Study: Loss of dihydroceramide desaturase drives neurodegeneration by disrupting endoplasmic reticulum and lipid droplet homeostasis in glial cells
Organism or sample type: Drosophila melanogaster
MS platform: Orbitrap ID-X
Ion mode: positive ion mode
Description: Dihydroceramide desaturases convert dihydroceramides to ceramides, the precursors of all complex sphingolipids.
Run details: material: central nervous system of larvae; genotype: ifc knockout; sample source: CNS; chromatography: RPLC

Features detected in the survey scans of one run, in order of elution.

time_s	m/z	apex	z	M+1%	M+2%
16	654.774	5.2e4	-	-	-
16	984.720	4.8e4	-	-	-
16	830.738	4.3e4	-	-	-
16	273.955	3.7e4	-	-	-
16	990.736	3.7e4	-	-	-
16	202.925	3.3e4	-	-	-
16	371.316	3.1e4	-	-	-
16	1006.702	3.0e4	-	-	-
16	566.846	2.1e5	-	-	-
16	588.828	1.9e5	-	-	-
16	528.899	1.8e5	-	-	-
16	405.847	1.4e5	-	-	-
16	704.863	9.8e4	-	-	-
16	742.810	7.7e4	-	-	-
16	282.906	7.6e4	-	-	-
16	408.893	5.5e4	-	-	-
16	465.904	5.3e4	-	-	-
16	962.738	5.2e4	-	-	-
16	880.827	5.2e4	-	-	-
16	427.829	3.8e4	-	-	-
16	423.857	3.6e4	-	-	-
16	604.793	3.5e4	-	-	-
17	273.917	4.2e4	-	-	-
17	757.775	3.8e4	-	-	-
17	339.897	3.9e4	-	-	-
17	271.917	3.0e4	-	-	-
18	756.554	8.6e4	-	-	-
18	761.589	8.2e4	-	-	-
18	704.519	6.3e4	-	-	-
18	327.895	4.7e4	-	-	-
19	223.192	2.0e5	-	-	-
19	293.129	1.7e5	-	-	-
19	210.196	1.6e5	1	15	-
19	295.127	1.2e5	-	-	-
19	718.538	1.2e5	-	-	-
19	260.212	1.1e5	1	17	-
19	460.270	8.7e4	-	-	-
19	448.291	8.6e4	-	-	-
19	744.554	6.8e4	-	-	-
19	219.186	5.4e4	-	-	-
19	209.165	5.4e4	-	-	-
19	303.254	5.1e4	-	-	-
19	232.181	4.6e4	-	-	-
19	260.152	4.6e4	-	-	-
19	274.274	4.5e4	-	-	-
19	305.270	3.9e4	-	-	-
19	254.223	3.8e4	-	-	-
19	288.243	3.8e4	-	-	-
19	275.223	3.6e4	-	-	-
19	329.270	3.6e4	-	-	-
19	238.228	3.3e4	-	-	-
19	212.139	3.3e4	-	-	-
19	290.259	3.3e4	-	-	-
19	237.171	3.2e4	-	-	-
19	228.171	3.0e4	-	-	-
21	760.585	1.9e5	-	-	-
21	786.601	1.0e5	-	-	-
21	716.523	6.9e4	-	-	-
21	731.542	6.8e4	-	-	-
21	690.507	3.2e4	-	-	-
21	794.979	4.0e4	-	-	-
21	924.791	1.9e5	1	6	6
21	251.223	1.8e5	-	-	-
21	770.809	1.8e5	-	-	-
21	287.200	1.7e5	1	17	33
21	397.993	1.4e5	-	-	-
21	576.466	1.4e5	-	-	-
21	277.239	1.4e5	1	18	-
21	946.773	1.3e5	-	-	-
21	771.903	1.3e5	-	-	-
21	749.921	1.2e5	-	-	-
21	947.867	1.2e5	1	12	-
21	573.957	1.1e5	-	-	-
21	1100.754	1.1e5	-	-	-
21	1078.772	1.0e5	-	-	-
21	880.827	1.0e5	-	-	-
21	925.885	9.6e4	-	-	-
21	332.331	8.8e4	1	25	-
21	969.848	8.8e4	-	-	-
21	262.228	8.7e4	1	15	-
21	1122.736	8.1e4	-	-	-
21	249.207	8.0e4	-	-	-
21	234.196	8.0e4	1	18	-
21	252.207	8.0e4	-	-	-
21	1123.830	7.5e4	-	-	-
21	281.270	7.4e4	-	-	-
21	968.754	7.1e4	-	-	-
21	216.126	6.8e4	-	-	-
21	1145.812	6.6e4	-	-	-
21	212.212	6.4e4	-	-	-
21	224.176	6.3e4	-	-	-
21	304.300	5.4e4	1	25	-
21	1144.718	5.1e4	-	-	-
21	632.528	4.9e4	-	-	-
21	1276.718	4.8e4	-	-	-
21	1056.791	4.8e4	-	-	-
21	1321.776	4.8e4	-	-	-
21	1254.736	4.6e4	-	-	-
21	970.943	4.6e4	-	-	-
21	1101.848	4.5e4	-	-	-
21	572.437	4.3e4	-	-	-
21	1299.794	4.3e4	-	-	-
21	221.176	4.1e4	-	-	-
21	530.348	4.1e4	-	-	-
21	748.542	4.0e4	1	37	-
21	616.463	4.0e4	1	42	-
21	660.489	4.0e4	1	44	-
21	242.142	4.0e4	-	-	-
21	280.238	3.9e4	-	-	-
21	222.197	3.9e4	-	-	-
21	415.212	3.6e4	-	-	-
21	1168.888	3.5e4	-	-	-
21	793.885	3.5e4	-	-	-
21	992.924	3.5e4	-	-	-
21	1320.682	3.5e4	-	-	-
21	1343.758	3.4e4	-	-	-
21	1497.739	3.4e4	-	-	-
21	1167.793	3.4e4	-	-	-
21	1116.721	3.4e4	-	-	-
21	792.568	3.4e4	1	41	-
21	235.181	3.3e4	-	-	-
21	376.893	3.2e4	-	-	-
21	528.411	3.2e4	-	-	-
21	484.385	3.2e4	-	-	-
21	1146.906	3.1e4	-	-	-
21	352.233	3.0e4	-	-	-
21	595.939	3.0e4	-	-	-
21	1474.664	3.0e4	-	-	-
21	1336.649	3.0e4	-	-	-
21	1277.813	3.0e4	-	-	-
22	222.029	7.0e4	-	-	-
22	940.757	5.3e4	-	-	-
22	1298.700	4.9e4	-	-	-
22	239.187	3.7e4	-	-	-
22	1138.702	3.3e4	-	-	-
23	282.906	5.2e4	-	-	-
23	431.909	3.8e4	-	-	-
23	408.893	5.2e4	-	-	-
23	277.927	5.1e4	-	-	-
24	408.855	3.9e4	-	-	-
24	273.955	3.5e4	-	-	-
24	273.917	3.9e4	-	-	-
26	732.553	4.0e4	-	-	-
31	531.408	5.3e4	1	29	-
31	758.569	4.8e4	1	44	-
31	730.538	3.8e4	1	33	-
31	732.553	3.5e4	1	46	-
31	576.466	3.5e4	-	-	-
31	760.585	3.0e4	1	56	-
33	271.917	3.1e4	-	-	-
34	198.953	6.2e4	-	-	-
34	462.967	4.5e4	1	18	-
34	448.915	3.0e4	-	-	-
37	704.863	1.6e5	-	-	-
37	902.809	1.5e5	1	7	-
40	420.920	2.9e4	-	-	-
42	531.408	9.0e4	1	26	-
42	760.585	4.8e4	1	48	-
42	576.466	3.8e4	-	-	-
44	242.917	7.7e4	-	-	-
44	758.570	5.6e4	1	49	-
44	732.553	5.6e4	1	42	-
44	718.538	3.8e4	1	44	-
44	730.538	3.5e4	1	56	-
54	427.829	3.9e4	-	-	-
66	810.686	3.2e4	-	-	-
69	779.757	3.7e4	-	-	-
70	581.811	1.6e5	-	-	-
70	603.793	5.6e4	-	-	-
70	694.780	3.2e4	-	-	-
71	757.775	5.0e4	-	-	-
74	608.089	1.5e5	1	22	6
74	784.053	5.7e4	1	20	-
74	405.010	4.5e4	-	-	-
74	630.071	4.0e4	1	19	-
74	806.035	3.0e4	1	28	-
74	840.080	1.4e5	1	29	-
74	1016.044	6.0e4	1	32	-
74	265.196	5.3e4	2	34	-
74	862.062	5.3e4	1	22	-
74	686.098	5.1e4	1	27	-
74	1038.026	3.5e4	1	32	-
74	387.720	3.4e4	2	31	-
74	529.385	1.1e5	1	28	-
74	385.342	5.2e4	1	19	-
74	613.159	4.9e4	1	20	-
74	424.306	4.4e4	1	28	-
74	315.204	4.0e4	2	43	-
74	656.929	3.7e4	-	-	-
75	221.170	1.6e5	2	26	-
75	612.965	5.4e4	-	-	-
75	634.947	5.0e4	-	-	-
75	489.115	4.0e4	-	-	-
75	810.911	3.1e4	-	-	-
75	437.001	6.5e4	-	-	-
75	260.053	4.1e4	-	-	-
75	364.065	3.9e4	-	-	-
75	418.990	3.5e4	-	-	-
76	428.037	1.7e5	1	9	-
76	283.019	1.6e5	-	-	-
